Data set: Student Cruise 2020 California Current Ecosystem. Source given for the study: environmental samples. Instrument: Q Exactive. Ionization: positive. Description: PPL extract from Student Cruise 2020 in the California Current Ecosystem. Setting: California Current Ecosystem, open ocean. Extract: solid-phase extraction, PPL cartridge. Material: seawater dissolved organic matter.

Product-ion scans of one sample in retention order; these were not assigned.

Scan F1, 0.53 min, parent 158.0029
78.998 <24>
97.008 <59>
106.992 <96>
111.969 <3>
125.003 <100>
158.003 <3>

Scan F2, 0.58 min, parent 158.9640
76.928 <3>
80.948 <12>
90.977 <2>
97.008 <2>
99.980 <9>
106.992 <4>
113.060 <2>
117.991 <100>
125.003 <4>
128.951 <2>
136.001 <46>
141.007 <3>

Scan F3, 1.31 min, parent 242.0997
97.065 <1>
124.076 <1>
140.070 <1>
141.065 <2>
152.071 <1>
164.071 <2>
166.085 <1>
168.102 <1>
168.138 <1>
180.064 <1>
182.081 <2>
183.077 <1>
183.100 <1>
184.924 <1>
196.132 <1>
197.091 <1>
210.075 <1>
224.091 <3>
224.127 <2>
224.163 <2>
228.243 <1>
242.099 <100>

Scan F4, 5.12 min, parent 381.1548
157.101 <34>
171.116 <31>
173.096 <38>
187.112 <37>
189.091 <27>
197.096 <29>
199.112 <30>
201.091 <36>
211.112 <29>
213.127 <25>
215.107 <50>
225.091 <25>
229.122 <39>
231.101 <24>
239.107 <28>
243.101 <40>
257.118 <55>
261.113 <29>
271.097 <28>
271.133 <33>
275.130 <34>
285.113 <43>
289.112 <31>
299.129 <33>
303.125 <57>
317.140 <42>
321.140 <35>
331.120 <36>
335.151 <38>
345.134 <40>
346.133 <27>
349.138 <83>
363.148 <60>
363.187 <26>
364.140 <49>
381.160 <100>

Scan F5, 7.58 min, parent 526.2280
95.050 <33>
119.086 <32>
159.080 <36>
163.075 <34>
167.071 <33>
189.091 <34>
193.086 <32>
201.091 <34>
211.112 <33>
227.108 <32>
255.102 <34>
269.117 <44>
295.132 <34>
297.112 <37>
297.148 <33>
311.128 <58>
325.143 <36>
329.139 <39>
339.123 <61>
343.154 <35>
353.138 <46>
353.175 <34>
357.133 <40>
367.116 <36>
371.149 <64>
381.130 <48>
385.167 <42>
399.140 <83>
413.197 <38>
417.153 <54>
431.168 <77>
459.160 <67>
477.176 <100>
491.181 <52>
491.230 <35>
509.199 <33>

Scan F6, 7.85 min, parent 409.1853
157.101 <46>
171.117 <39>
173.096 <44>
183.117 <38>
185.096 <38>
201.091 <45>
211.112 <46>
215.107 <55>
225.128 <49>
227.108 <40>
229.086 <44>
229.122 <63>
231.102 <37>
239.107 <53>
243.101 <49>
243.138 <68>
253.123 <60>
257.117 <63>
257.154 <40>
271.097 <42>
271.133 <95>
275.129 <39>
285.112 <49>
285.149 <56>
289.143 <50>
299.128 <100>
303.159 <47>
313.144 <60>
317.138 <64>
327.123 <40>
331.154 <93>
345.134 <48>
349.165 <48>
359.150 <73>
377.160 <82>
392.176 <39>

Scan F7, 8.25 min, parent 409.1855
95.050 <100>
96.053 <42>
145.101 <29>
157.101 <30>
159.117 <28>
171.117 <29>
173.096 <31>
183.117 <34>
197.096 <32>
201.092 <35>
211.112 <45>
215.107 <51>
225.128 <32>
227.108 <29>
229.087 <31>
229.122 <58>
239.107 <47>
243.102 <38>
243.138 <45>
253.123 <41>
257.117 <66>
271.133 <74>
281.117 <30>
285.112 <39>
285.148 <36>
289.143 <36>
299.128 <65>
303.160 <38>
313.143 <36>
317.138 <70>
327.123 <30>
331.154 <69>
345.133 <33>
349.165 <33>
359.148 <43>
377.160 <61>

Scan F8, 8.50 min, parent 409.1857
145.101 <35>
157.101 <39>
173.096 <47>
183.116 <49>
185.132 <39>
187.112 <42>
197.096 <41>
199.111 <35>
211.112 <67>
215.107 <60>
217.122 <35>
225.128 <45>
227.143 <35>
229.122 <81>
239.107 <55>
243.102 <44>
243.138 <60>
253.123 <40>
257.117 <82>
271.134 <100>
275.129 <43>
281.118 <35>
285.113 <51>
285.145 <45>
289.144 <50>
299.129 <89>
299.164 <37>
303.123 <42>
313.144 <50>
317.139 <91>
331.154 <74>
345.134 <46>
349.165 <43>
359.147 <54>
377.160 <76>
409.192 <84>

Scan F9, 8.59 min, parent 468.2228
210.113 <33>
211.112 <30>
229.122 <31>
239.108 <31>
241.123 <29>
253.123 <39>
267.139 <39>
271.133 <38>
281.118 <47>
285.112 <29>
295.133 <38>
299.128 <49>
313.144 <60>
313.180 <37>
323.128 <30>
327.123 <42>
327.160 <34>
331.155 <47>
341.139 <64>
341.176 <35>
345.137 <30>
345.168 <32>
355.192 <29>
359.149 <76>
373.165 <65>
373.203 <36>
377.158 <37>
387.143 <50>
391.175 <61>
401.154 <62>
401.199 <33>
419.168 <100>
433.177 <52>
433.228 <28>
451.195 <40>
468.216 <63>

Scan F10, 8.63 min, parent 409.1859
119.086 <38>
145.101 <37>
171.117 <46>
173.096 <54>
183.117 <37>
185.133 <37>
187.112 <43>
197.096 <38>
199.112 <41>
201.091 <50>
201.128 <41>
211.112 <61>
215.107 <59>
217.122 <39>
225.127 <42>
229.122 <76>
239.107 <74>
243.101 <56>
243.138 <58>
253.124 <47>
257.117 <86>
271.134 <98>
275.128 <38>
285.113 <57>
285.149 <49>
289.144 <49>
299.129 <100>
303.160 <40>
317.139 <97>
327.123 <39>
331.154 <73>
345.134 <49>
349.165 <51>
359.146 <53>
377.160 <68>
409.192 <78>

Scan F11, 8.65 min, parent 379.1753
107.086 <32>
157.101 <48>
159.117 <31>
171.117 <42>
185.097 <29>
185.133 <31>
187.112 <35>
199.112 <63>
203.107 <31>
213.091 <46>
213.128 <48>
217.122 <34>
223.113 <32>
227.107 <68>
229.123 <32>
231.101 <33>
231.137 <37>
241.122 <77>
245.117 <53>
255.101 <34>
255.138 <40>
259.133 <80>
269.117 <59>
273.115 <35>
273.149 <44>
283.133 <32>
287.128 <88>
287.164 <29>
301.144 <70>
301.180 <38>
305.139 <30>
315.122 <35>
319.155 <77>
329.139 <48>
347.149 <74>
379.174 <100>

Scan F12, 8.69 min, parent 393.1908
157.101 <34>
171.117 <39>
173.096 <30>
185.133 <32>
195.117 <32>
199.112 <44>
209.132 <35>
213.091 <33>
213.128 <52>
227.107 <44>
227.143 <36>
229.122 <30>
237.129 <35>
241.122 <59>
245.117 <37>
255.101 <38>
255.138 <75>
259.132 <39>
269.118 <45>
269.152 <41>
273.113 <37>
273.148 <56>
283.133 <68>
287.128 <42>
287.165 <38>
297.149 <39>
301.108 <34>
301.144 <62>
315.159 <97>
319.155 <45>
329.139 <32>
333.170 <60>
343.154 <55>
361.165 <69>
375.184 <29>
393.195 <100>

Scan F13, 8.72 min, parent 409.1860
157.101 <40>
159.117 <39>
169.101 <44>
171.117 <45>
173.096 <44>
183.117 <40>
185.133 <40>
187.112 <43>
199.112 <45>
201.091 <45>
211.112 <63>
215.107 <61>
225.091 <38>
225.127 <40>
229.122 <86>
239.107 <74>
243.102 <59>
243.137 <52>
253.123 <55>
257.117 <87>
257.154 <44>
271.133 <85>
275.128 <50>
285.112 <49>
285.148 <42>
289.144 <56>
299.128 <100>
303.159 <42>
313.143 <40>
317.139 <81>
331.154 <77>
345.133 <38>
349.166 <49>
359.147 <50>
377.159 <80>
409.191 <92>

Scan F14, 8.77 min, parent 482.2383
211.112 <34>
241.123 <36>
253.123 <41>
257.117 <35>
267.138 <45>
271.133 <38>
281.117 <32>
281.149 <34>
295.133 <46>
299.128 <46>
299.165 <30>
309.149 <40>
313.107 <30>
313.144 <51>
323.128 <38>
327.123 <35>
327.160 <58>
337.143 <38>
341.138 <41>
341.176 <36>
355.154 <68>
359.149 <30>
369.170 <40>
373.123 <40>
373.166 <72>
383.148 <42>
387.181 <67>
391.177 <35>
401.159 <38>
405.198 <50>
415.175 <68>
433.142 <34>
433.191 <100>
447.199 <39>
465.222 <32>
482.237 <62>

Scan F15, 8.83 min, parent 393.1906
157.101 <36>
171.117 <48>
185.097 <31>
185.132 <33>
199.112 <39>
203.106 <29>
209.132 <35>
211.112 <31>
213.091 <37>
213.127 <55>
223.112 <30>
227.107 <58>
227.142 <40>
231.102 <33>
237.128 <40>
241.086 <35>
241.122 <81>
245.117 <30>
255.102 <39>
255.138 <76>
259.133 <37>
269.118 <39>
269.152 <46>
273.115 <42>
273.147 <52>
283.133 <65>
287.164 <39>
297.149 <46>
301.144 <79>
315.159 <80>
329.139 <37>
333.170 <55>
343.154 <57>
361.165 <81>
376.183 <51>
393.195 <100>

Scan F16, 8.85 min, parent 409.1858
119.086 <38>
157.101 <45>
171.116 <50>
173.096 <46>
183.117 <36>
185.132 <37>
187.112 <41>
199.112 <38>
201.091 <36>
211.112 <58>
215.107 <48>
229.122 <69>
231.138 <36>
239.107 <62>
243.103 <43>
243.138 <58>
253.123 <53>
257.117 <78>
271.133 <85>
275.128 <45>
281.120 <36>
285.112 <56>
285.148 <36>
289.143 <51>
299.128 <82>
299.164 <53>
303.123 <37>
303.159 <39>
313.143 <36>
317.139 <100>
331.154 <59>
335.149 <40>
345.133 <58>
349.164 <52>
359.148 <44>
377.157 <71>

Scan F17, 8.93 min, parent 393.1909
145.101 <34>
157.101 <43>
171.117 <49>
173.096 <35>
183.116 <37>
185.096 <37>
199.112 <46>
209.133 <34>
213.091 <43>
213.127 <52>
223.112 <37>
227.107 <49>
227.142 <36>
237.128 <36>
241.087 <34>
241.123 <83>
245.117 <36>
255.103 <39>
255.138 <86>
259.133 <48>
269.118 <45>
269.153 <41>
273.113 <40>
273.149 <60>
283.133 <63>
287.128 <38>
297.149 <44>
301.108 <44>
301.144 <100>
315.159 <86>
329.139 <38>
333.133 <39>
333.170 <61>
343.154 <58>
361.165 <77>
393.195 <82>

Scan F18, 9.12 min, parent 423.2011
107.086 <38>
119.086 <36>
133.101 <40>
157.101 <49>
159.080 <41>
171.117 <36>
173.096 <44>
183.116 <45>
187.112 <38>
211.112 <65>
215.107 <49>
225.127 <79>
229.122 <50>
239.108 <59>
243.102 <39>
243.138 <66>
253.123 <81>
257.117 <61>
257.153 <44>
267.138 <50>
271.133 <81>
285.113 <45>
285.149 <94>
289.144 <42>
299.128 <50>
303.159 <52>
313.143 <100>
327.160 <36>
331.117 <35>
331.154 <95>
345.170 <69>
349.165 <36>
359.149 <42>
373.164 <60>
374.165 <36>
391.176 <79>

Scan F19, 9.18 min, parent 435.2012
107.086 <14>
109.065 <20>
119.086 <16>
171.117 <14>
173.096 <15>
203.107 <15>
209.133 <16>
211.112 <14>
213.127 <17>
223.113 <16>
229.122 <15>
237.128 <20>
241.123 <19>
251.143 <18>
255.138 <33>
265.123 <21>
269.118 <20>
269.152 <21>
279.138 <17>
283.133 <26>
297.112 <18>
297.149 <31>
301.144 <15>
311.128 <20>
315.160 <27>
325.143 <27>
329.138 <15>
329.174 <20>
339.159 <15>
343.154 <28>
357.170 <31>
375.182 <18>
385.161 <19>
403.177 <30>
417.186 <15>
435.206 <100>

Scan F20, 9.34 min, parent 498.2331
119.086 <32>
227.108 <31>
230.248 <30>
241.124 <35>
245.117 <29>
269.118 <40>
283.134 <46>
297.113 <39>
297.149 <36>
301.144 <36>
311.128 <37>
311.165 <32>
315.123 <31>
315.160 <30>
325.144 <36>
329.139 <53>
329.175 <30>
339.124 <34>
339.155 <30>
343.154 <47>
343.191 <29>
353.176 <32>
357.133 <44>
357.171 <31>
361.165 <31>
371.145 <48>
371.187 <44>
389.156 <74>
399.187 <31>
403.170 <34>
417.146 <50>
421.184 <33>
431.157 <30>
431.218 <39>
449.174 <100>
481.203 <33>

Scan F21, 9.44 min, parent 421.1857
93.070 <22>
107.086 <22>
133.101 <21>
157.101 <26>
159.116 <25>
171.117 <23>
173.096 <22>
177.091 <22>
209.133 <23>
213.128 <24>
223.113 <33>
225.127 <21>
227.107 <30>
237.128 <22>
241.122 <44>
245.117 <21>
251.107 <28>
255.139 <29>
269.117 <37>
269.153 <28>
283.133 <41>
283.169 <29>
297.112 <27>
297.149 <24>
301.143 <32>
311.128 <32>
311.164 <31>
315.159 <24>
329.139 <35>
329.175 <29>
343.153 <22>
343.191 <28>
371.188 <25>
389.152 <30>
389.203 <25>
421.180 <100>

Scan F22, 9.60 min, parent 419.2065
107.086 <21>
119.086 <20>
157.101 <26>
159.117 <22>
161.096 <21>
171.116 <24>
173.097 <21>
183.117 <20>
185.096 <20>
197.132 <26>
211.112 <25>
215.107 <22>
225.092 <20>
225.127 <25>
239.108 <29>
239.143 <32>
241.122 <22>
253.123 <30>
267.138 <43>
271.133 <21>
281.118 <22>
281.154 <35>
285.148 <26>
295.133 <25>
299.128 <29>
299.164 <32>
309.148 <34>
313.144 <25>
327.160 <51>
341.175 <37>
345.170 <21>
355.153 <20>
359.185 <29>
369.170 <23>
387.182 <47>
419.212 <100>

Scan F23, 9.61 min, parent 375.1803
119.086 <20>
157.101 <22>
159.080 <18>
159.116 <18>
171.117 <21>
173.096 <21>
183.118 <22>
187.112 <21>
195.117 <23>
199.112 <25>
209.133 <34>
211.112 <19>
213.091 <18>
213.127 <22>
223.113 <27>
227.107 <22>
227.143 <23>
237.128 <43>
241.122 <43>
251.144 <18>
255.102 <26>
255.138 <59>
265.122 <40>
269.154 <33>
283.133 <56>
283.169 <22>
297.149 <49>
297.185 <26>
301.144 <28>
315.122 <23>
315.159 <52>
325.143 <23>
343.154 <54>
343.191 <25>
357.207 <25>
375.179 <100>

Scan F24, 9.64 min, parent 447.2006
95.049 <9>
105.070 <10>
107.086 <11>
109.065 <8>
119.086 <10>
121.101 <10>
133.101 <10>
145.101 <9>
157.101 <8>
159.080 <8>
161.096 <9>
185.096 <8>
185.133 <8>
197.096 <7>
199.113 <9>
211.112 <8>
225.127 <8>
249.129 <9>
253.122 <9>
255.138 <8>
257.117 <8>
267.138 <12>
281.154 <8>
295.133 <11>
309.148 <11>
313.144 <8>
323.128 <8>
327.158 <9>
337.147 <11>
337.173 <10>
355.153 <12>
355.190 <8>
369.206 <9>
387.181 <9>
415.170 <11>
447.198 <100>

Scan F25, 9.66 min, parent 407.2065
107.086 <35>
119.086 <37>
133.101 <32>
157.101 <39>
171.117 <42>
173.096 <32>
183.117 <33>
199.112 <37>
209.133 <43>
213.092 <36>
213.128 <45>
227.107 <43>
227.143 <42>
237.128 <47>
241.123 <59>
255.102 <34>
255.137 <67>
265.123 <35>
269.118 <35>
269.154 <62>
273.148 <37>
283.133 <58>
287.132 <39>
287.161 <39>
297.149 <73>
301.144 <43>
311.165 <33>
315.123 <34>
315.159 <100>
325.144 <32>
329.176 <50>
343.154 <77>
347.186 <44>
357.170 <60>
375.181 <84>
407.211 <94>

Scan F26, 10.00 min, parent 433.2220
81.070 <47>
93.070 <54>
95.050 <44>
95.086 <44>
105.071 <41>
107.086 <65>
109.065 <44>
119.086 <41>
121.102 <63>
133.101 <62>
145.102 <48>
147.081 <42>
157.102 <43>
159.117 <48>
171.117 <60>
173.096 <48>
197.133 <43>
199.112 <47>
211.113 <48>
215.107 <41>
225.128 <49>
267.138 <55>
281.118 <42>
281.154 <77>
295.170 <68>
299.164 <52>
309.149 <62>
313.180 <46>
323.165 <83>
341.175 <82>
355.191 <64>
359.185 <49>
369.171 <48>
373.200 <51>
383.184 <51>
401.198 <100>

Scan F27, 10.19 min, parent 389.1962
95.086 <22>
107.086 <28>
119.086 <24>
133.102 <25>
145.101 <30>
157.101 <28>
159.116 <26>
171.117 <25>
183.117 <23>
195.117 <27>
197.132 <30>
209.132 <37>
213.128 <25>
223.112 <30>
223.148 <22>
227.144 <23>
237.128 <41>
241.159 <23>
251.144 <38>
255.138 <35>
269.154 <61>
279.138 <35>
283.133 <24>
297.149 <71>
297.185 <23>
311.164 <37>
311.200 <25>
315.160 <29>
325.143 <22>
329.175 <54>
329.212 <23>
339.196 <25>
357.169 <52>
357.207 <34>
371.221 <24>
389.193 <100>

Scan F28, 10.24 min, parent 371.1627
93.070 <6>
95.086 <7>
105.070 <6>
107.086 <8>
109.065 <7>
119.086 <8>
133.101 <7>
145.101 <7>
157.101 <7>
159.081 <6>
159.117 <7>
171.116 <6>
173.133 <7>
209.133 <9>
211.148 <6>
223.112 <6>
223.148 <7>
234.158 <6>
237.128 <11>
251.143 <12>
251.180 <7>
255.138 <8>
269.154 <7>
279.138 <13>
279.174 <7>
283.133 <10>
283.169 <7>
293.153 <7>
297.148 <9>
297.184 <6>
311.164 <19>
311.201 <8>
339.159 <15>
339.196 <13>
353.211 <9>
371.164 <100>

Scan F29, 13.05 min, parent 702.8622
90.977 <35>
158.964 <45>
226.951 <100>
294.939 <4>
362.926 <17>
430.914 <5>

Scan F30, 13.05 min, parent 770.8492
90.977 <25>
158.964 <34>
226.951 <100>
294.939 <4>
362.926 <23>
430.914 <12>

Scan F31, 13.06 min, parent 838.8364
90.977 <19>
91.950 <7>
124.900 <3>
158.964 <30>
159.950 <3>
226.952 <100>
294.939 <5>
305.826 <3>
326.153 <3>
345.222 <4>
362.925 <32>
387.818 <3>
430.914 <24>
471.020 <3>
481.809 <3>
784.499 <4>
